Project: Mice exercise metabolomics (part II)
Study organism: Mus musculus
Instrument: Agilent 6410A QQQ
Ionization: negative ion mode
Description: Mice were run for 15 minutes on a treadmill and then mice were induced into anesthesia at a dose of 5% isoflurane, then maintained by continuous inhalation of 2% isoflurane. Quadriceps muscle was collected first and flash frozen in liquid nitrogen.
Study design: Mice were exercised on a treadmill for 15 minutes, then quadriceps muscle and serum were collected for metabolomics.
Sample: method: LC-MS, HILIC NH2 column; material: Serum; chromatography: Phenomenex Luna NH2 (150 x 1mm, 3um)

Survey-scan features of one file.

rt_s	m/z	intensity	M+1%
111	134.898	1.9e3	-
112	141.020	1.3e4	7
112	188.943	2.2e3	-
113	1089.244	2.4e3	-
113	1093.240	1.9e3	60
114	176.987	3.4e3	-
115	943.205	4.2e3	59
115	869.185	3.2e3	64
115	1165.260	2.8e3	71
115	487.287	2.0e3	32
116	232.928	3.9e3	-
116	1017.224	3.8e3	65
116	941.205	3.5e3	86
116	1091.241	3.5e3	81
116	1015.224	3.1e3	93
116	867.187	2.9e3	85
116	1090.244	2.5e3	-
116	793.170	2.1e3	79
116	136.938	1.9e3	-
117	433.297	1.9e3	-
122	239.062	1.6e4	25
122	165.043	1.5e4	14
122	223.031	1.3e4	21
122	313.081	1.3e4	28
122	417.323	9.7e3	28
122	283.265	9.7e3	-
122	435.290	7.7e3	25
122	59.016	6.9e3	-
122	297.050	5.8e3	24
122	683.584	4.1e3	44
122	149.012	3.4e3	16
122	91.024	2.4e3	-
124	186.974	1.9e3	-
126	195.812	3.0e3	-
126	199.806	2.2e3	-
127	123.012	1.9e3	-
128	197.809	3.3e3	-
143	256.236	2.6e3	-
145	249.036	2.1e3	-
146	143.108	3.1e3	-
146	171.139	2.7e3	-
147	284.269	2.0e3	-
148	996.012	4.5e4	23
148	955.973	3.3e4	20
148	978.979	1.9e4	-
148	966.999	1.1e4	22
148	119.036	9.0e3	7
148	982.994	5.2e3	25
148	157.123	4.8e3	15
148	727.994	3.1e3	16
148	115.077	2.6e3	-
148	1031.978	2.4e3	34
148	129.092	1.9e3	-
148	705.992	1.9e3	-
149	235.181	4.3e3	-
150	261.135	2.0e3	-
151	134.895	2.5e3	-
152	744.956	2.1e3	-
152	417.074	1.9e3	-
154	790.541	3.3e3	53
154	176.984	2.1e3	-
155	694.957	2.5e3	-
157	644.959	2.2e3	-
159	193.055	2.3e3	-
159	249.037	2.2e3	-
159	227.201	1.9e3	-
160	248.974	6.4e3	-
161	247.044	4.2e3	-
164	59.022	3.3e3	-
165	207.080	2.0e4	-
165	141.027	4.7e3	-
165	193.066	2.6e3	-
166	247.054	6.2e3	-
166	285.111	5.3e3	22
166	154.957	5.0e3	-
166	261.067	3.1e3	-
166	249.045	3.1e3	-
166	171.149	2.4e3	-
166	143.118	2.2e3	-
166	258.931	1.8e3	-
167	172.968	8.8e3	-
167	283.274	5.3e3	20
170	978.978	9.3e3	-
170	154.949	4.7e3	-
170	208.071	3.2e3	-
171	967.000	4.0e3	22
182	996.012	1.4e4	-
184	230.987	1.8e3	-
191	143.109	2.6e3	-
191	130.994	1.8e3	-
192	208.937	2.2e3	-
195	417.075	2.3e3	-
209	325.186	2.2e3	-
210	265.151	2.2e3	-
212	207.071	2.1e4	18
212	271.088	2.2e3	26
213	311.171	2.0e3	-
220	208.935	2.0e3	-
221	154.949	5.1e3	-
227	116.966	1.9e3	-
